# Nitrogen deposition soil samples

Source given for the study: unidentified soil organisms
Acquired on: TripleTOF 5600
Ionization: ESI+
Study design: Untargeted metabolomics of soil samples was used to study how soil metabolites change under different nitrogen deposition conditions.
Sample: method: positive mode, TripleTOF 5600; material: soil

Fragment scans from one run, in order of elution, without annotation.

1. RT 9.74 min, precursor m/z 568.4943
**++++, 60-100%** 550.474, 568.499
**+++, 25-60%** 533.441, 550.418
**++, 5-25%** 69.073, 81.072, 95.095, 97.101, 99.049, 107.083, 121.108, 123.120, 135.117, 261.214, 261.235, 279.246, 550.499
**+, 0-5%** 71.088, 111.083, 278.252

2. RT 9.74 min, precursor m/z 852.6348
**++++, 60-100%** 179.071, 763.585
**+++, 25-60%** 121.101, 426.348
**++, 5-25%** 243.173, 407.386

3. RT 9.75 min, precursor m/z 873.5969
**++++, 60-100%** 873.596
**+++, 25-60%** 195.038
**++, 5-25%** 358.196, 423.367, 427.363, 536.383, 802.595, 819.597, 837.627, 855.615, 856.644
**+, 0-5%** 107.048, 115.081, 116.967, 152.985, 181.136, 409.343, 411.370, 592.508, 664.499, 855.657, 856.713

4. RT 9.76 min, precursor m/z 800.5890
**++++, 60-100%** 800.581
**+++, 25-60%** 461.324
**++, 5-25%** 427.344, 445.370, 715.506, 715.535, 733.517
**+, 0-5%** 125.098, 184.075, 207.133, 247.167, 301.218, 319.224, 338.324, 338.346, 361.279, 379.285, 399.362, 401.352, 409.349, 421.376, 427.369, 443.311, 463.379, 479.337, 479.352, 491.326, 665.584, 683.620, 697.489, 697.520, 701.609, 701.629, 765.521, 782.572, 782.604

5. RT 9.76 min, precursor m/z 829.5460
**++++, 60-100%** 829.541
**++, 5-25%** 811.498, 811.533, 811.643
**+, 0-5%** 443.312, 587.429, 811.590

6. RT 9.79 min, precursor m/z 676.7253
**++++, 60-100%** 338.341, 339.345
**++, 5-25%** 303.305, 304.308, 321.316, 322.319
**+, 0-5%** 69.072, 81.071, 83.087, 95.086, 97.102, 109.101, 111.117, 121.102, 123.117, 135.118, 149.133, 163.150

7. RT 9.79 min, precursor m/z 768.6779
**++++, 60-100%** 430.376, 431.380
**+++, 25-60%** 429.372
**+, 0-5%** 338.336, 394.350, 411.354, 412.363, 413.385, 423.370, 733.595

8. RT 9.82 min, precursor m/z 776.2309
**++++, 60-100%** 355.070, 371.102
**+++, 25-60%** 281.051, 341.018, 429.089, 445.119, 776.230
**++, 5-25%** 73.048, 223.064, 267.001, 297.082, 312.328, 415.035, 503.106, 519.133, 741.196
**+, 0-5%** 147.065, 149.045, 207.033, 221.086, 326.962, 339.044, 701.604, 723.545, 741.560, 758.589

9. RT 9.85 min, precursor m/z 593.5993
**++++, 60-100%** 312.327
**+++, 25-60%** 282.283
**++, 5-25%** 177.163, 256.265, 265.252, 338.340
**+, 0-5%** 83.088, 88.076, 107.088, 125.100, 198.184, 247.242, 265.271, 312.297, 321.330, 335.250, 575.429, 575.505

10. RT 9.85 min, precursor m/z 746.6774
**++++, 60-100%** 665.597
**+++, 25-60%** 384.327, 401.351, 683.615, 701.619
**++, 5-25%** 602.445, 746.680
**+, 0-5%** 355.302, 367.305, 385.347, 684.593, 693.662, 694.661, 702.617, 715.507, 728.537, 729.643

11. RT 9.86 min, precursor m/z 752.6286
**++++, 60-100%** 384.327
**+++, 25-60%** 355.298, 367.288, 401.344, 665.599
**++, 5-25%** 86.098, 117.069, 131.083, 173.137, 201.166, 245.189, 283.190, 312.341, 338.341, 415.362, 449.371, 562.462, 580.470, 665.626, 681.580, 693.513, 693.542, 693.565, 717.542, 717.574, 734.544
**+, 0-5%** 109.102, 163.149, 215.175, 244.172, 293.204, 337.299, 441.301

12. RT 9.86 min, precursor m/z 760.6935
**++++, 60-100%** 665.594
**+++, 25-60%** 384.329, 683.606, 701.615
**++, 5-25%** 401.347, 401.369, 725.605
**+, 0-5%** 131.087, 355.302, 367.308, 379.334, 666.587, 725.519

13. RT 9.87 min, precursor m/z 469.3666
**++++, 60-100%** 469.365
**+, 0-5%** 163.147, 329.179, 428.357, 451.398

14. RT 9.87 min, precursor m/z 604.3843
**++++, 60-100%** 177.128, 263.165, 604.379
**+++, 25-60%** 207.101
**++, 5-25%** 80.048, 87.045, 121.061, 131.090, 161.095, 163.077, 475.223, 475.241, 531.307, 551.495, 568.469, 569.520, 586.426
**+, 0-5%** 79.061, 83.087, 91.056, 93.072, 105.071, 109.101, 111.122, 165.124, 263.187, 395.386, 532.457

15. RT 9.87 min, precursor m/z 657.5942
**++++, 60-100%** 358.306, 639.567
**+++, 25-60%** 375.338, 384.326, 401.347, 401.365, 639.589
**++, 5-25%** 105.072, 177.129, 187.143, 261.219, 358.328, 411.353, 639.613, 640.541
**+, 0-5%** 170.127, 310.246

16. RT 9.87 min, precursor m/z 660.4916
**++++, 60-100%** 625.478, 660.498
**+++, 25-60%** 607.490, 642.580, 643.520
**++, 5-25%** 123.115, 133.081, 535.451, 625.559, 642.476, 642.601
**+, 0-5%** 74.096, 80.052, 145.065, 358.312, 643.466

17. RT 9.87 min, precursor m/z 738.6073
**++++, 60-100%** 312.327, 427.358, 693.557
**+++, 25-60%** 720.618
**++, 5-25%** 86.097, 227.176, 245.183, 246.189, 358.274, 449.371, 467.372, 559.451, 580.465, 661.627, 693.514, 703.541, 720.583, 721.547
**+, 0-5%** 81.071, 107.049, 132.106, 135.118, 466.395, 685.470, 685.562, 720.698

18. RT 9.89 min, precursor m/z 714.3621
**++++, 60-100%** 678.601, 714.358
**+++, 25-60%** 280.268, 660.604, 696.595
**++, 5-25%** 80.050, 105.078, 107.049, 133.061, 145.071, 147.079, 163.078, 173.110, 189.096, 253.123, 262.250, 282.283, 384.327, 386.340, 403.370, 414.380, 453.364, 534.492, 534.513, 554.460, 660.573, 679.539, 696.632, 697.488, 697.525
**+, 0-5%** 107.087, 235.158, 241.187, 411.362, 552.491, 679.589

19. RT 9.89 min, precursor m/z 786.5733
**++++, 60-100%** 421.290, 733.530, 786.572
**+++, 25-60%** 461.317, 715.521, 751.550
**++, 5-25%** 125.097, 261.180, 265.179, 277.199, 279.195, 319.223, 331.234, 360.320, 395.180, 425.300, 461.337, 461.361, 589.481, 589.521, 607.487, 715.496, 733.618, 751.524, 751.535, 769.597
**+, 0-5%** 107.087, 157.101, 293.221, 351.252, 394.360, 407.368, 412.368, 447.351, 647.463, 733.593

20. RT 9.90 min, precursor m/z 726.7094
**++++, 60-100%** 645.630, 681.650
**+++, 25-60%** 381.385, 663.650, 708.546
**++, 5-25%** 274.251, 364.357, 528.474, 546.488, 673.560, 681.614, 708.624
**+, 0-5%** 100.113, 135.121, 149.132, 223.181, 231.215, 243.223, 257.217, 259.248, 275.241, 303.307, 312.331, 364.381, 383.397, 401.343, 455.353, 536.441, 537.484, 663.569, 681.708, 709.575

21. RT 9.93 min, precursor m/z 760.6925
**++++, 60-100%** 665.594
**+++, 25-60%** 384.324, 401.351, 701.613
**++, 5-25%** 355.294, 683.606, 760.687
**+, 0-5%** 702.629

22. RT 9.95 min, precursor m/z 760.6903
**++++, 60-100%** 665.602
**+++, 25-60%** 384.328, 401.352, 701.618
**++, 5-25%** 683.616, 725.596, 760.698
**+, 0-5%** 355.294, 355.311, 401.325, 651.633, 665.663, 666.594, 707.553

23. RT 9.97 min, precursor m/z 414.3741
**++++, 60-100%** 414.372
**++, 5-25%** 165.091, 271.162, 379.384
**+, 0-5%** 89.062, 97.103

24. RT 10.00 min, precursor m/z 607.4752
**++++, 60-100%** 607.475
**+++, 25-60%** 572.439, 589.475
**++, 5-25%** 95.090, 109.100, 165.091, 181.123, 234.940, 311.257
**+, 0-5%** 124.005, 217.121, 589.518, 600.501

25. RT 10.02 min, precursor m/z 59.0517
**++++, 60-100%** 43.020
**++, 5-25%** 42.013, 53.005
**+, 0-5%** 41.045

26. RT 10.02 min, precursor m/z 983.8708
**++++, 60-100%** 665.591, 983.870
**+++, 25-60%** 401.353, 665.621
**++, 5-25%** 381.378, 384.315, 683.610, 947.848, 965.836, 965.872
**+, 0-5%** 383.384, 384.335, 683.580, 683.648, 965.908, 966.879

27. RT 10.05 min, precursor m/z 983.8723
**++++, 60-100%** 665.594, 983.870
**++, 5-25%** 384.340, 401.351, 683.599, 792.584, 947.812, 947.841, 965.859
**+, 0-5%** 337.275, 384.317, 965.815, 965.903, 966.837, 966.885

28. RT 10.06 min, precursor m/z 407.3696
**++++, 60-100%** 95.085, 255.210
**+++, 25-60%** 79.056, 97.104, 107.051, 123.117, 129.062, 133.098, 161.134
**++, 5-25%** 81.069, 133.106, 189.163

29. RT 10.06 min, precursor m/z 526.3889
**++++, 60-100%** 80.051
**+++, 25-60%** 149.021
**++, 5-25%** 121.029, 123.114, 138.097
**+, 0-5%** 118.120

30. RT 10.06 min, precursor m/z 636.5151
**++++, 60-100%** 395.363
**+++, 25-60%** 413.373, 413.391, 618.448
**++, 5-25%** 111.115, 161.136, 173.127, 191.156, 239.239, 339.285, 395.393, 396.213, 413.351, 574.455, 583.465, 600.465, 601.470, 601.489, 618.411, 618.556
**+, 0-5%** 83.090, 123.117

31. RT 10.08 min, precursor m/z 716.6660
**++++, 60-100%** 639.580
**+++, 25-60%** 358.310, 657.592
**++, 5-25%** 375.336, 384.328, 401.356, 657.617, 716.661
**+, 0-5%** 105.070, 355.304, 367.305, 665.600, 698.649, 699.606

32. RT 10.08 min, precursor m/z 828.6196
**++++, 60-100%** 461.326, 828.611
**+++, 25-60%** 358.309, 384.321
**++, 5-25%** 105.069, 319.223, 479.331, 639.563, 725.531, 743.518, 743.553, 761.540, 761.564, 775.588
**+, 0-5%** 109.102, 125.097, 367.294, 389.307, 411.357, 425.307, 443.329

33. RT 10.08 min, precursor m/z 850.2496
**++++, 60-100%** 355.071, 371.100
**+++, 25-60%** 281.050, 429.089, 445.122, 850.245
**++, 5-25%** 221.084, 223.065, 267.003, 297.087, 341.017, 519.133, 577.127, 815.208
**+, 0-5%** 73.048, 147.070, 207.038, 339.038, 415.037, 463.130, 503.105, 503.125, 815.596, 828.555

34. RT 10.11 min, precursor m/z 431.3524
**++++, 60-100%** 167.066, 431.352
**++, 5-25%** 57.071, 83.087, 95.088, 137.057, 151.074, 165.055, 165.091, 191.105
**+, 0-5%** 69.075, 75.043

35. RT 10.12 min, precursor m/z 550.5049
**++++, 60-100%** 550.507
**++, 5-25%** 57.074, 71.087, 79.056, 85.104, 89.059, 137.133, 239.151, 260.203, 379.310

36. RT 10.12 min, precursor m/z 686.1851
**++++, 60-100%** 668.615
**++, 5-25%** 343.011, 355.064, 384.334, 385.328, 386.332, 386.347, 387.349, 395.356, 402.356, 403.366, 404.373, 667.591, 667.629, 669.629, 686.183
**+, 0-5%** 105.071, 128.110, 223.064, 273.203, 355.300, 371.101, 384.376, 429.088, 431.091, 669.618

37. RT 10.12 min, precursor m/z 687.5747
**++++, 60-100%** 669.607, 687.573
**+++, 25-60%** 321.241, 386.344, 387.341, 597.524, 615.537, 633.553, 669.624, 670.616
**++, 5-25%** 131.090, 277.215, 359.328, 384.326, 385.332, 385.349, 387.323, 388.362, 402.349, 402.979, 404.385, 579.506, 597.504, 615.516, 634.508, 651.596, 651.606, 668.633, 669.693, 670.525, 670.641
**+, 0-5%** 79.056, 105.068, 147.117, 173.130, 223.067

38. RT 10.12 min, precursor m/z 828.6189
**++++, 60-100%** 828.623
**+++, 25-60%** 461.328
**++, 5-25%** 407.315, 443.318, 743.544, 761.556
**+, 0-5%** 125.095, 167.099, 177.135, 219.171, 247.173, 265.173, 265.185, 269.215, 319.226, 329.279, 389.304, 569.435, 725.523, 743.523, 761.513, 775.594, 810.664, 811.600

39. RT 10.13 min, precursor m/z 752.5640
**++++, 60-100%** 734.559, 752.556
**+++, 25-60%** 554.494, 572.510, 734.525
**++, 5-25%** 275.241, 277.223, 280.269, 355.371, 381.386, 411.353, 437.320, 508.481, 555.466, 563.538, 572.487, 590.533, 619.623, 717.590, 734.629, 735.548
**+, 0-5%** 81.071, 95.088, 149.100, 229.199, 253.252, 257.219, 257.230, 590.501, 619.593

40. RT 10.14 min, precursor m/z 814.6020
**++++, 60-100%** 461.326
**+++, 25-60%** 729.535, 747.521, 747.546, 792.554
**++, 5-25%** 265.174, 301.222, 361.281, 421.298, 443.312, 447.306, 447.328, 499.392, 681.643, 743.530, 747.587, 792.578
**+, 0-5%** 119.087, 125.097, 158.152, 184.070, 223.181, 247.162, 349.244, 761.538, 779.552, 792.525
